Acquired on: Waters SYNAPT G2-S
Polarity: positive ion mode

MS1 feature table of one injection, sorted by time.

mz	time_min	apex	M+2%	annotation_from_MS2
231.1697	10.49	3.6e4	-
229.1541	10.49	3.0e4	-
276.1442	10.49	2.4e4	-
244.0746	10.49	1.3e4	-
238.0774	10.49	8.9e3	-
334.1848	10.57	2.2e5	-
588.1872	10.57	1.2e5	10
459.1455	10.57	1.1e4	-
203.1387	10.57	8.2e3	-
161.0920	10.63	1.7e5	-
110.0714	10.63	8.8e4	-
248.1122	10.63	4.5e4	-
156.0766	10.63	4.1e4	-
273.1071	10.63	3.1e4	-
347.0836	10.63	2.5e4	-
225.0866	10.63	7.6e3	-
332.1691	10.72	5.7e4	-
350.0827	10.72	2.0e4	-
274.1859	10.72	8.4e3	-
291.1172	10.72	8.2e3	-
366.0496	10.72	7.7e3	-
319.1500	10.72	7.2e3	-
290.1588	10.78	1.6e6	-
348.0691	10.78	9.3e4	-
288.2269	10.78	1.7e4	-
230.0955	10.78	8.2e3	-
160.1333	10.86	7.6e5	-
101.0599	10.86	8.0e4	-
258.1094	10.92	1.3e5	-	C8H21NO6P+
281.9925	10.92	1.5e4	-
365.1041	10.98	4.2e6	2
280.0913	10.98	9.9e5	-	C8H20NO6P [M+Na]+
221.0181	10.98	4.7e5	-
296.0650	10.98	3.0e5	-
104.1074	10.98	2.8e5	-
267.0444	10.98	1.8e5	-
381.0778	10.98	1.2e5	8
236.9918	10.98	5.5e4	-
147.0026	10.98	2.1e4	-
200.0401	10.98	2.0e4	-
177.0132	10.98	1.8e4	-
289.0257	10.98	1.6e4	-
363.0881	10.98	7.1e3	-
364.1201	11.07	7.3e5	-
305.0831	11.07	1.5e5	-
245.0626	11.07	1.1e5	-
652.0488	11.07	7.4e4	-
674.0311	11.07	6.9e4	-
380.0936	11.07	5.5e4	-
426.9887	11.07	2.9e4	-
538.9660	11.07	1.8e4	-
644.9297	11.07	1.6e4	-
386.1009	11.07	9.8e3	-
468.1034	11.07	8.6e3	-
128.9535	11.13	2.8e5	-
104.9926	11.13	1.1e5	-
186.9951	11.13	7.1e4	-
292.9585	11.13	5.8e4	-
316.9196	11.13	4.1e4	-
268.9975	11.13	3.8e4	-
234.9170	11.13	1.8e4	-
398.9219	11.13	1.7e4	-
562.9268	11.13	1.6e4	-
365.1289	11.13	1.6e4	-
480.9249	11.13	1.5e4	-
374.9610	11.13	1.5e4	-
668.8908	11.13	1.3e4	-
250.9482	11.13	1.1e4	-
750.8936	11.13	1.1e4	-
438.9140	11.13	9.6e3	-
586.8882	11.13	8.9e3	-
496.9557	11.13	8.8e3	-
332.9509	11.13	7.8e3	-
504.8854	11.13	7.0e3	-
451.0977	11.21	4.1e4	6
681.1151	11.21	2.6e4	10
274.9092	11.21	1.4e4	-
369.2113	11.21	1.3e4	-
144.9274	11.21	1.2e4	-
533.1750	11.21	1.1e4	-
203.0522	11.21	9.6e3	-
356.9117	11.21	8.6e3	-
835.1791	11.21	7.7e3	25
697.1643	11.27	8.9e4	16
791.1535	11.27	7.9e4	11
807.1274	11.27	7.7e4	-
763.2677	11.27	2.9e4	14
328.1100	11.27	2.4e4	-
779.2415	11.27	2.4e4	-
643.1385	11.27	1.9e4	12
661.1485	11.27	1.7e4	9
469.1080	11.27	1.7e4	-
743.2251	11.27	1.6e4	-
725.2159	11.27	1.4e4	17
639.1049	11.27	1.4e4	-
405.1456	11.27	1.3e4	-
357.2116	11.27	1.2e4	-
677.1227	11.27	1.2e4	-
551.1855	11.27	1.1e4	-
713.2161	11.27	8.9e3	15
421.1198	11.27	8.4e3	-
348.0688	11.36	9.5e5	-
370.0508	11.36	5.8e5	-	C10H14N5NaO7P+
136.0619	11.36	4.8e5	-
392.0321	11.36	3.0e5	-
599.1129	11.36	1.8e5	7
615.0866	11.36	1.8e5	-
681.1903	11.36	9.6e4	10
234.9971	11.36	2.7e4	-
631.1403	11.36	1.7e4	-
164.9299	11.42	2.5e4	-
305.1087	11.42	1.1e4	-
186.9116	11.42	7.4e3	-
198.9738	11.48	1.6e5	-
216.9843	11.48	1.6e5	-
426.9892	11.48	1.4e5	-
611.0228	11.48	9.6e4	-
369.0054	11.48	8.4e4	-
180.0877	11.48	7.1e4	-
260.1709	11.48	5.1e4	-
124.9376	11.48	8.2e3	-
379.0826	11.56	2.8e4	-
401.2122	11.56	1.3e4	-
422.1248	11.56	1.1e4	-
385.0894	11.62	3.4e4	-
617.0892	11.62	2.3e4	-
659.1122	11.62	1.8e4	11
759.2047	11.62	1.5e4	-
809.1317	11.62	1.4e4	-
741.1906	11.62	1.1e4	-
346.0397	11.71	7.6e4	-
737.1610	11.71	2.6e4	-
189.1595	11.71	2.1e4	-
550.1244	11.71	1.9e4	-
256.9789	11.71	1.7e4	-
198.0886	11.71	1.3e4	-
142.9480	11.71	1.2e4	-
355.0706	11.71	1.1e4	-
572.1057	11.71	1.1e4	-
137.0458	11.77	7.3e4	-
234.9970	11.77	1.4e4	-
524.0550	11.85	2.6e4	-
277.1021	11.85	2.5e4	-
426.9895	11.85	1.0e4	-
467.0716	11.85	9.0e3	-
758.2167	11.85	7.9e3	-
428.0347	11.91	5.7e5	-
450.0162	11.91	1.7e5	-
136.0619	11.91	1.1e5	-
162.1124	11.91	1.2e4	-
364.1200	11.98	5.1e5	-	C12H23NNaO10+
380.0937	11.98	2.4e5	-
244.0781	11.98	1.4e4	-
278.1418	11.98	1.4e4	-
246.0791	11.98	1.1e4	-
684.1995	11.98	1.0e4	-
484.2741	11.98	9.4e3	-
580.1380	11.98	8.0e3	-
685.2014	11.98	7.6e3	-
324.1277	12.06	1.4e5	-
511.0941	12.06	1.3e5	-
342.1381	12.06	1.2e5	-
306.1171	12.06	9.6e4	-
213.1228	12.06	7.3e4	-
668.1557	12.06	5.5e4	-
288.1068	12.06	5.5e4	-
184.0729	12.06	5.3e4	-
180.0869	12.06	5.0e4	-
162.0760	12.06	3.8e4	-
144.0655	12.06	2.1e4	-
222.0966	12.06	1.9e4	-
130.0863	12.06	1.8e4	-
204.0861	12.06	1.4e4	-
156.0653	12.06	1.1e4	-
126.0550	12.06	7.7e3	-
664.1688	12.12	4.9e6	-
702.1241	12.12	1.2e5	-
283.0179	12.12	5.5e4	-
112.0507	12.12	3.7e4	-
130.0500	12.12	3.1e4	-
665.2827	12.12	1.7e4	-
664.7807	12.12	1.1e4	-
349.0699	12.21	1.5e4	-
231.0426	12.21	1.1e4	-
177.0323	12.21	9.5e3	-
148.0603	12.27	1.0e4	-
423.2246	12.27	7.6e3	-
404.2132	12.27	7.0e3	-
239.1496	12.35	2.9e5	-
594.1575	12.35	2.5e5	-
180.0766	12.35	8.4e4	-	C8H10N3O2+
429.1158	12.35	6.7e4	-
134.0714	12.35	1.5e4	-
473.1418	12.35	8.0e3	-
450.0165	12.41	2.0e4	-
812.4010	12.41	1.1e4	-
813.1976	12.41	7.6e3	-
428.0346	12.48	2.0e5	2	C10H16N5O10P2+
508.0003	12.48	1.3e5	-
283.0180	12.48	6.7e4	-
